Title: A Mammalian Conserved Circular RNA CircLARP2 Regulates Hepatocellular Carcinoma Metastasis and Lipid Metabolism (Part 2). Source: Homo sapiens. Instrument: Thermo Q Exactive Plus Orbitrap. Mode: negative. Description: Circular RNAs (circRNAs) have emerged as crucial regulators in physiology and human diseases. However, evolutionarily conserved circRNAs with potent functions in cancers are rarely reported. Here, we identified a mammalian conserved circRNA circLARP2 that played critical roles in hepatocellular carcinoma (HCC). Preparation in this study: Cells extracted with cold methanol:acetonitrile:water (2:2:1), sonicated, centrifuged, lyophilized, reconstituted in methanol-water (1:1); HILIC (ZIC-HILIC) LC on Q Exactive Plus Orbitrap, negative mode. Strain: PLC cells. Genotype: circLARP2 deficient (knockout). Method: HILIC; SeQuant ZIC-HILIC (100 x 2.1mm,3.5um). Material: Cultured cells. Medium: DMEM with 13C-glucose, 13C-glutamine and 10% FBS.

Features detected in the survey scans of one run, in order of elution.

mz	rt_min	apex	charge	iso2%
117.919	10.23	3.7e5	-	-
724.873	10.26	6.1e5	1	-
132.868	10.26	5.2e5	-	-
792.861	10.26	3.9e5	1	-
606.856	10.26	2.6e5	-	-
646.857	10.26	2.1e5	-	-
860.848	10.26	2.0e5	-	-
714.844	10.26	1.6e5	-	-
512.878	10.26	1.5e5	-	-
580.866	10.26	1.5e5	-	-
454.927	10.26	1.4e5	-	-
442.894	10.27	4.9e5	1	36
102.957	10.27	4.9e5	-	-
156.981	10.27	3.5e5	-	-
200.859	10.27	3.2e5	-	-
129.976	10.27	3.1e5	-	-
121.029	10.27	3.1e5	-	-
160.893	10.27	2.2e5	-	-
160.974	10.27	1.9e5	-	-
890.577	10.27	1.8e5	-	-
128.950	10.27	4.4e5	-	-
578.869	10.27	3.3e5	-	-
132.923	10.27	2.1e5	-	-
161.045	10.27	2.0e5	-	-
120.066	10.29	1.8e5	-	-
148.061	10.30	6.4e5	-	-
818.629	10.30	4.6e5	1	24
821.639	10.30	2.5e5	1	74
831.672	10.30	1.5e5	1	97
886.617	10.31	2.1e5	1	-
792.612	10.32	1.5e5	1	-
911.649	10.33	1.4e5	-	-
844.667	10.33	1.5e5	1	-
132.868	10.35	3.9e5	-	-
843.661	10.35	2.2e5	-	-
690.605	10.36	6.9e5	1	45
796.548	10.36	4.3e5	1	30
694.618	10.36	3.4e5	1	68
731.570	10.36	2.8e5	1	-
864.533	10.36	2.1e5	1	25
